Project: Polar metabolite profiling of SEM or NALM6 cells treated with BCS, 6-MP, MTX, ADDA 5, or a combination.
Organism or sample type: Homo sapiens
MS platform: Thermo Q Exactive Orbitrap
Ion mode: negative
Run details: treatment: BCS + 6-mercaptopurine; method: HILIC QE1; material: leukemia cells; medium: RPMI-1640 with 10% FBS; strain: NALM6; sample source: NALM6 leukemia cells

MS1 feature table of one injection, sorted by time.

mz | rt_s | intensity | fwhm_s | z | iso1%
123.994 | 263 | 4.4e6 | 14 | - | -
120.999 | 263 | 3.8e6 | 16 | - | -
394.754 | 263 | 3.1e6 | 9 | - | -
220.974 | 263 | 2.8e6 | 4 | - | -
126.986 | 263 | 2.8e6 | 13 | - | -
228.008 | 263 | 2.4e6 | 19 | - | -
176.984 | 263 | 2.3e6 | 11 | - | -
306.962 | 263 | 2.0e6 | 6 | - | -
244.008 | 263 | 1.3e6 | 3 | - | -
154.985 | 265 | 5.6e6 | 16 | - | -
207.983 | 265 | 4.2e6 | 21 | - | -
258.008 | 265 | 3.6e6 | 6 | - | -
306.971 | 265 | 2.9e6 | 5 | - | -
395.015 | 265 | 2.2e6 | 6 | - | -
246.970 | 265 | 1.1e6 | 5 | - | -
243.990 | 265 | 1.1e6 | 5 | - | -
286.973 | 265 | 9.3e5 | 6 | - | -
345.002 | 265 | 9.0e5 | 5 | - | -
307.130 | 265 | 8.7e5 | 5 | - | -
206.990 | 267 | 4.4e6 | 17 | - | -
262.979 | 267 | 1.6e6 | 4 | - | -
275.014 | 268 | 1.2e6 | 10 | - | -
353.975 | 268 | 3.6e6 | 4 | - | -
395.007 | 268 | 3.5e6 | 21 | - | -
174.002 | 268 | 3.2e6 | 10 | - | -
394.916 | 268 | 2.7e6 | 10 | - | -
490.440 | 268 | 2.6e6 | 6 | - | -
229.016 | 268 | 2.4e6 | 8 | - | -
262.983 | 268 | 2.2e6 | 6 | - | -
305.979 | 268 | 1.7e6 | 6 | - | -
586.994 | 268 | 1.5e6 | 5 | - | -
128.035 | 270 | 3.2e6 | 10 | - | -
263.972 | 270 | 1.9e6 | 13 | - | -
399.960 | 270 | 1.5e6 | 10 | - | -
188.984 | 271 | 5.4e6 | 22 | - | -
233.977 | 271 | 3.9e6 | 6 | - | -
261.990 | 271 | 2.2e6 | 5 | - | -
426.956 | 273 | 4.4e6 | 6 | - | -
230.995 | 273 | 1.0e6 | 13 | - | -
261.669 | 274 | 2.1e6 | 21 | - | -
261.661 | 274 | 1.7e6 | 21 | - | -
398.967 | 274 | 5.5e6 | 10 | - | -
260.969 | 274 | 5.5e6 | 6 | - | -
395.178 | 274 | 2.7e6 | 27 | - | -
241.974 | 274 | 1.8e6 | 10 | - | -
364.991 | 274 | 1.3e6 | 6 | - | -
260.003 | 274 | 1.2e6 | 3 | - | -
302.015 | 274 | 1.1e6 | 13 | - | -
234.970 | 278 | 5.0e6 | 12 | - | -
82.996 | 278 | 5.0e6 | 13 | - | -
258.094 | 278 | 3.9e6 | 11 | - | -
394.916 | 278 | 2.2e6 | 13 | - | -
220.974 | 278 | 2.1e6 | 6 | - | -
258.004 | 279 | 5.0e6 | 16 | - | -
229.959 | 279 | 4.8e6 | 6 | - | -
154.985 | 279 | 4.5e6 | 13 | - | -
225.997 | 279 | 3.7e6 | 8 | - | -
366.971 | 279 | 2.4e6 | 13 | - | -
322.981 | 279 | 2.3e6 | 5 | - | -
436.046 | 280 | 3.5e6 | 10 | - | -
228.008 | 281 | 2.9e6 | 11 | - | -
333.043 | 281 | 2.2e6 | 10 | - | -
263.972 | 281 | 1.7e6 | 8 | - | -
395.995 | 284 | 1.4e6 | 8 | - | -
394.761 | 284 | 8.5e5 | 10 | - | -
306.967 | 284 | 2.7e6 | 8 | - | -
235.978 | 284 | 2.5e6 | 6 | - | -
226.009 | 284 | 2.0e6 | 5 | - | -
364.062 | 284 | 1.4e6 | 8 | - | -
310.977 | 284 | 1.2e6 | 5 | - | -
413.083 | 284 | 1.1e6 | 10 | - | -
353.975 | 284 | 1.1e6 | 6 | - | -
259.963 | 284 | 1.0e6 | 8 | - | -
243.990 | 284 | 9.5e5 | 8 | - | -
395.030 | 284 | 9.0e5 | 6 | - | -
305.979 | 284 | 8.8e5 | 11 | - | -
286.972 | 284 | 8.3e5 | 6 | - | -
259.959 | 284 | 8.2e5 | 5 | - | -
395.941 | 285 | 1.5e6 | 10 | - | -
586.993 | 287 | 3.2e6 | 4 | 1 | 28
416.947 | 287 | 2.5e6 | 8 | - | -
382.965 | 287 | 2.4e6 | 10 | - | -
584.977 | 287 | 5.6e5 | 5 | - | -
269.039 | 287 | 3.7e6 | 8 | - | -
812.920 | 287 | 3.4e6 | 6 | - | -
272.003 | 287 | 3.3e6 | 5 | - | -
367.006 | 287 | 2.0e6 | 8 | - | -
594.980 | 287 | 1.9e6 | 8 | - | -
377.034 | 287 | 1.6e6 | 7 | - | -
257.960 | 287 | 1.5e6 | 4 | - | -
277.990 | 287 | 9.7e5 | 7 | - | -
339.084 | 287 | 9.2e5 | 5 | - | -
263.998 | 287 | 8.7e5 | 6 | - | -
443.096 | 287 | 6.6e5 | 6 | - | -
372.958 | 287 | 5.7e5 | 6 | - | -
319.004 | 287 | 4.8e5 | 3 | - | -
426.938 | 289 | 4.6e6 | 5 | 1 | 18
137.105 | 289 | 4.2e6 | 8 | - | -
476.956 | 289 | 3.6e6 | 7 | - | -
229.977 | 289 | 3.4e6 | 6 | - | -
